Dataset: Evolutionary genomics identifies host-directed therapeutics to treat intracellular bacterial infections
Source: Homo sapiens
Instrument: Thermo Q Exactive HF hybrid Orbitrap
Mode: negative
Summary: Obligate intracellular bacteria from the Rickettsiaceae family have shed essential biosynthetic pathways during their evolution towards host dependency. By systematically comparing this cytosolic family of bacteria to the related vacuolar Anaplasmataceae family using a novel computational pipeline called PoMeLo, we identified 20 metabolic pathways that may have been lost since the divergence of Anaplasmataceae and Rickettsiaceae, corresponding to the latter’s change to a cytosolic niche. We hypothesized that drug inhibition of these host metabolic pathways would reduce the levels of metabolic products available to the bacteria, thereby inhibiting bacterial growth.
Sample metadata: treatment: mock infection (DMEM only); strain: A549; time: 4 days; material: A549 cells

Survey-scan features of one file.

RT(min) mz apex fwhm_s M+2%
6.79 857.6797 2.4e6 4 17
6.79 771.5754 5.2e6 12 -
6.79 820.5880 3.2e6 6 14
6.82 770.5720 1.1e7 11 -
6.82 842.6305 1.8e6 5 -
6.84 692.3414 2.6e7 5 8
6.84 856.6457 3.0e6 5 -
6.84 755.5768 2.0e6 9 10
6.85 830.6302 1.1e7 5 -
6.85 816.6144 6.9e6 5 -
6.88 792.6141 6.1e6 6 13
6.90 752.5615 4.9e7 5 14
6.90 806.6299 9.4e6 6 13
6.90 778.5770 7.1e6 12 -
6.92 623.5743 5.8e6 5 11
6.92 609.5585 5.2e6 5 -
6.92 626.5488 4.5e6 5 10
6.93 529.4631 7.6e6 4 8
6.98 832.6458 1.4e7 6 14
6.98 818.6302 9.3e6 7 15
6.99 702.5457 1.8e6 5 -
7.05 728.5620 4.8e7 6 12
7.05 844.6465 2.1e6 6 12
7.06 796.5881 5.8e6 5 14
7.09 778.5772 3.9e6 6 -
7.11 871.6931 4.4e7 6 16
7.11 857.6778 2.9e7 6 16
7.11 854.6778 2.7e6 7 17
7.11 677.5376 1.8e6 5 -
7.12 797.6513 1.9e6 6 -
7.15 529.4633 8.1e7 5 8
7.15 845.6779 1.3e7 5 15
7.15 831.6621 8.6e6 5 13
7.16 754.5771 9.0e6 8 -
7.19 897.7094 1.7e6 6 17
7.20 860.6405 3.5e6 12 -
7.21 423.4211 5.6e6 5 5
7.21 874.6566 5.0e6 7 14
7.21 861.6420 3.5e6 9 -
7.21 844.6529 2.1e6 6 -
7.22 798.6471 2.1e6 6 15
7.24 900.6721 4.0e6 10 17
7.24 872.6410 3.3e6 7 -
7.26 886.6550 2.6e6 9 -
7.26 756.5895 2.3e6 11 -
7.29 653.5376 7.0e6 7 12
7.29 639.5218 3.4e6 6 12
7.29 706.5281 2.8e6 4 19
7.29 656.5124 2.2e6 6 -
7.29 629.4930 1.8e6 5 36
7.29 703.5533 9.4e6 5 -
7.29 689.5376 6.2e6 5 -
7.29 679.5092 1.9e6 4 38
7.30 686.5381 3.2e6 5 14
7.30 636.5222 2.0e6 6 8
7.31 887.6586 6.2e6 5 15
7.31 870.6662 3.0e6 5 -
7.31 723.5910 2.3e6 5 16
7.32 746.5722 2.0e6 5 15
7.33 884.6850 9.2e6 5 16
7.33 824.6621 2.7e6 5 -
7.33 655.5101 1.7e6 6 -
7.34 871.6624 7.7e6 6 10
7.34 926.6884 2.3e6 9 24
7.34 682.5294 2.1e6 5 13
7.36 679.5531 1.5e7 4 -
7.36 665.5376 7.8e6 4 11
7.36 766.3786 6.8e6 3 8
7.36 844.6459 3.4e6 5 -
7.36 752.3629 2.4e6 3 8
7.36 868.6904 1.5e7 5 15
7.36 769.3530 1.3e7 4 11
7.36 772.5877 8.1e6 6 11
7.36 873.7094 7.8e6 5 -
7.36 854.6748 6.4e6 5 18
7.36 662.5380 3.6e6 5 11
7.36 847.6932 3.3e6 5 16
7.36 678.6056 3.0e6 4 11
7.36 833.6782 2.0e6 5 18
7.37 780.5931 1.5e7 5 15
7.37 652.5900 1.7e6 5 14
7.38 828.6593 2.1e6 5 19
7.38 798.6038 8.2e6 11 15
7.38 842.6747 5.2e6 5 11
7.38 845.6479 4.8e6 5 -
7.38 681.5816 4.2e6 12 -
7.38 655.5649 3.6e6 5 11
7.39 848.6192 4.1e6 6 17
7.42 871.6972 4.3e6 6 -
7.43 822.6041 2.7e6 6 -
7.44 885.7101 2.6e6 6 19
7.45 690.6056 4.6e6 5 12
7.46 704.6215 7.3e6 5 12
7.46 680.5793 2.9e6 6 -
7.46 707.5961 1.3e7 6 12
7.46 824.6195 1.9e6 14 -
7.47 527.4475 1.2e7 5 -
7.47 859.6941 9.5e6 6 16
7.47 845.6797 5.9e6 5 -
7.47 682.5815 2.0e6 12 -
7.50 884.6829 2.1e6 6 -
7.51 711.5907 1.7e6 5 -
7.52 720.3729 2.2e7 5 9
7.55 875.6559 1.9e6 4 -
7.55 872.6854 8.1e6 5 16
7.55 858.6669 2.9e6 6 -
7.56 812.6628 2.2e6 5 18
7.56 780.5952 2.0e6 5 -
7.58 889.7041 7.4e6 6 15
7.58 875.6908 3.5e6 5 16
7.61 860.6767 5.9e6 7 17
7.61 704.6215 4.0e6 6 13
7.61 846.6613 4.0e6 6 17
7.61 1194.8112 2.6e6 6 30
7.61 690.6056 2.5e6 5 -
7.61 680.5792 2.0e6 5 -
7.62 707.5962 9.7e6 6 12
7.62 654.5813 2.3e6 6 13
7.64 681.5807 2.1e6 6 -
7.64 886.6924 1.9e6 7 14
7.64 705.5693 2.1e6 7 -
7.67 727.6202 1.9e6 6 -
7.70 756.5928 1.2e7 6 -
7.70 695.5961 4.2e6 5 9
7.70 725.6067 6.5e6 4 -
7.70 698.5874 2.2e6 5 -
7.70 692.6214 1.8e6 6 -
7.72 699.5907 6.8e6 4 12
7.72 782.6085 4.2e6 9 -
7.72 672.5719 2.1e6 4 29
7.74 885.7093 5.3e6 6 -
7.75 696.6170 3.0e6 4 13
7.75 636.5946 2.1e6 5 17
7.76 899.7247 7.6e6 6 18
7.76 856.6924 4.8e6 8 18
7.76 682.6006 1.9e6 5 -
7.78 688.5537 5.2e6 5 11
7.78 941.6971 2.1e6 8 -
7.79 691.5532 1.1e7 5 13
7.80 705.5689 1.6e7 5 14
7.81 873.7085 5.7e7 6 18
7.81 859.6932 4.0e7 6 16
7.81 799.6620 2.5e6 6 20
7.82 708.6158 4.1e6 5 15
7.82 662.6101 3.9e6 5 15
7.83 722.6320 5.8e6 6 13
7.83 955.7140 1.9e6 8 -
7.84 928.7035 4.0e6 10 23
7.84 746.6429 1.7e6 5 -
7.86 725.6065 6.3e6 4 13
7.86 902.6889 2.2e6 12 -
7.87 914.6868 2.8e6 9 -
7.87 910.7123 2.8e6 5 60
7.87 915.6907 2.8e6 7 17
7.88 872.6855 1.6e7 6 16
7.88 940.6694 1.8e6 4 -
7.89 886.7012 4.4e7 6 18
7.89 889.6743 2.5e7 4 19
7.89 826.6783 1.3e7 6 18
7.89 862.6566 7.6e6 5 42
7.90 968.7040 3.2e6 5 18
7.95 681.5689 2.3e6 7 -
7.96 725.6063 8.0e6 5 13
7.97 698.5870 2.5e6 5 37
7.98 451.4523 4.6e6 5 5
8.00 682.5931 1.1e7 6 -
8.00 722.6320 3.1e6 5 18
8.00 709.6114 4.4e7 6 12
8.00 826.6350 9.3e6 7 16
8.00 689.6213 7.8e6 5 10
8.00 896.7216 3.6e6 5 15
8.00 861.7086 3.0e6 6 -
8.01 692.6210 2.2e7 5 -
8.01 794.4097 4.8e6 4 13
8.01 707.5880 2.4e6 7 -
8.01 780.3938 2.4e6 4 9
8.04 706.6369 3.7e7 5 13
8.04 797.3842 1.2e7 6 10
8.04 693.6236 1.2e7 5 6
8.04 800.6190 6.3e6 7 -
8.04 646.6150 4.7e6 5 12
8.04 875.7244 4.1e6 6 16
8.04 663.6070 1.9e6 6 -
8.04 952.7078 2.1e6 6 -
8.04 686.5860 1.9e6 6 36
8.05 870.7059 2.8e7 5 17
8.05 683.5957 1.5e7 7 14
8.05 856.6901 1.1e7 5 18
8.05 680.6211 1.0e7 5 13
8.05 666.6054 5.8e6 5 16
8.05 846.6611 3.8e6 6 43
8.05 810.6819 2.7e6 5 -
8.05 853.6912 1.9e6 5 19
8.05 938.6923 1.7e6 6 -
8.06 873.6771 8.3e6 5 16
8.06 650.6102 3.0e6 6 12
8.06 676.6261 2.9e6 6 12
8.06 850.6344 5.8e6 5 -
8.06 713.6059 5.5e6 5 -
8.06 656.5767 2.8e6 6 37
8.07 690.6429 3.8e6 5 -
8.11 732.6540 2.1e6 7 18
8.12 735.6271 4.3e6 7 -
8.12 887.7265 4.2e6 5 18
8.13 873.7118 2.9e6 4 -
8.14 730.6483 1.9e6 6 -
8.14 801.6228 3.2e6 6 -
8.17 748.4039 1.4e7 5 10
8.19 900.7157 3.7e6 5 17
8.25 888.7083 2.1e6 8 -
8.25 711.6240 2.4e6 7 10
8.29 709.6116 1.1e7 6 -
8.29 682.5924 2.4e6 5 32
8.29 692.6209 2.2e6 6 -
8.30 706.6371 4.4e6 6 -
8.31 1343.9027 5.7e6 6 38
8.31 784.6243 4.2e6 7 -
8.31 723.6278 3.4e6 5 -
8.36 753.6377 2.0e6 7 -
8.36 884.7220 1.8e6 6 16
8.37 727.6222 3.1e7 6 13
8.37 700.6029 1.0e7 6 36
8.37 697.6116 8.2e6 6 14
8.37 724.6482 1.6e7 5 14
8.37 664.6260 1.0e7 5 11
8.37 710.6324 8.4e6 5 14
8.37 694.6369 5.5e6 5 12
8.37 680.6212 3.1e6 5 16
8.37 930.7194 3.1e6 12 20
8.37 916.7028 2.4e6 12 -
8.37 670.5925 2.0e6 6 32
8.37 778.6205 2.0e6 5 18
8.37 824.6099 1.9e6 6 -
8.38 1370.9214 3.5e6 7 -
8.38 748.6585 3.4e6 6 -
8.40 1369.9180 4.4e6 7 -
8.43 956.7344 4.6e6 6 21
8.43 901.7407 4.3e6 6 18
8.43 942.7190 3.4e6 6 21
8.43 887.7255 3.2e6 6 17
8.48 723.6276 2.0e6 6 12
8.50 917.7065 2.7e6 6 17
8.50 1395.9341 2.6e6 9 39
8.51 914.7333 3.2e6 6 11
8.57 854.6665 3.8e6 6 16
8.62 737.6431 1.2e7 5 12
8.62 710.6242 2.9e6 5 -
8.63 828.6507 9.1e6 5 16
8.63 720.6524 4.4e6 5 15
8.64 734.6687 6.6e6 5 12
8.64 666.6421 2.0e6 5 14
8.65 825.4160 5.8e6 5 13
8.65 898.7375 2.2e6 6 17
8.66 711.6271 3.7e7 6 12
8.66 684.6081 1.0e7 6 36
8.68 822.4415 1.8e6 5 -
8.69 708.6526 4.2e7 6 13
8.69 1345.9183 8.2e6 7 37
8.69 648.6306 5.1e6 6 13
8.69 479.4835 2.5e6 5 8
8.69 694.6367 2.6e7 6 14
8.69 691.6372 8.5e6 6 -
8.72 1371.9337 4.2e7 6 38
8.72 1421.9458 2.5e6 12 -
8.72 675.6422 2.4e6 9 17
8.72 685.4645 1.8e6 6 -
8.72 692.6579 8.4e6 5 -
8.72 1393.9151 4.5e6 7 -
8.73 678.6418 7.0e6 9 13
8.79 776.4355 5.8e6 5 11
8.81 1397.9492 2.6e7 7 39
8.81 1419.9315 3.9e6 6 -
8.88 1424.9689 9.9e6 7 16
8.90 1423.9656 1.2e7 7 -
8.90 1445.9470 2.1e6 7 -
8.91 1385.9493 5.4e6 7 39
8.98 725.6428 8.1e6 6 12
8.98 722.6683 3.4e6 6 15
8.98 1449.9783 3.0e6 20 -
8.98 755.6533 2.4e6 5 18
8.98 708.6524 2.3e6 6 -
8.98 698.6237 1.9e6 5 38
8.99 1412.9699 2.5e6 7 -
9.01 1411.9662 2.8e6 7 -
9.03 958.7498 2.1e6 7 20
9.05 1373.9495 1.7e7 7 -
9.09 491.3597 3.3e6 20 9
9.11 1399.9648 8.5e7 7 39
9.11 1421.9468 5.9e6 9 -
9.11 699.4796 4.1e6 7 -
9.19 1425.9811 3.9e7 7 42
9.19 1447.9624 4.2e6 8 -
9.19 856.6818 2.4e6 6 16
9.22 680.6573 7.3e6 5 12
9.23 694.6731 1.0e7 5 13
9.24 697.6479 2.6e6 5 12
9.24 677.6578 2.5e6 6 -
9.26 1451.9968 1.3e7 7 44
9.26 853.4471 2.0e6 4 12
9.27 736.6841 3.8e6 5 15
9.27 722.6680 2.2e6 5 17
9.27 1387.9653 2.1e6 7 40
9.27 1473.9784 2.0e6 8 62
9.28 739.6587 4.9e6 5 13
9.31 1413.9819 9.7e6 7 44
9.33 1478.0123 2.2e6 9 -
9.36 1439.9975 3.2e6 7 44
9.41 1423.9634 2.2e6 7 -
9.42 1375.9649 3.3e6 6 40
9.42 1401.9805 1.8e7 7 42
9.46 1430.0026 3.2e7 8 -
9.46 1432.0085 3.1e6 7 -
9.48 1427.9969 7.6e7 7 -
9.48 1431.0056 1.1e7 8 -
9.48 1449.9778 6.6e6 9 -
9.48 713.4957 3.1e6 6 -
9.54 1454.0117 2.1e7 7 43
9.55 1475.9932 3.0e6 7 -
9.63 1480.0280 3.7e6 7 45
9.65 1442.0128 5.2e6 7 43
9.76 1425.9791 1.7e6 6 -
9.77 1403.9962 8.4e6 6 39
9.79 1430.0126 9.6e6 7 40
9.82 1457.0312 2.0e7 7 -
9.84 1456.0281 2.3e7 7 -
9.84 1458.0342 1.0e7 7 10
9.84 1478.0093 4.0e6 8 -
11.17 378.2761 2.4e6 96 -
11.18 293.1761 5.7e6 10 -
11.19 377.2731 1.0e7 116 -
12.00 506.3779 3.5e6 100 -
12.00 449.3128 1.7e6 137 -
12.03 392.2918 6.0e6 120 -
12.10 282.2521 1.8e6 124 -
12.11 391.2889 2.4e7 99 -
12.11 463.3286 4.8e6 37 8
12.12 505.3757 9.4e6 54 -
12.12 1058.8989 1.8e6 3 29
12.13 283.2643 1.1e7 50 -
12.13 255.2330 9.1e6 51 -
12.17 1073.8461 2.5e6 12 49
12.20 530.4666 3.5e6 46 -
12.23 473.4003 6.5e6 52 -
12.24 1115.8940 4.2e6 14 53
12.26 529.4633 9.2e6 47 -
12.29 281.2487 9.0e6 147 -
12.47 325.1844 7.7e6 39 3
12.47 311.1688 7.7e6 39 -
12.50 339.1999 4.2e6 42 -
12.53 297.1530 2.8e6 39 -
12.53 265.1481 2.8e6 42 -
12.61 433.3357 4.4e6 43 -
12.64 287.9945 2.8e6 32 -
12.74 373.0110 2.7e6 2 -
12.74 358.9955 2.0e6 2 -
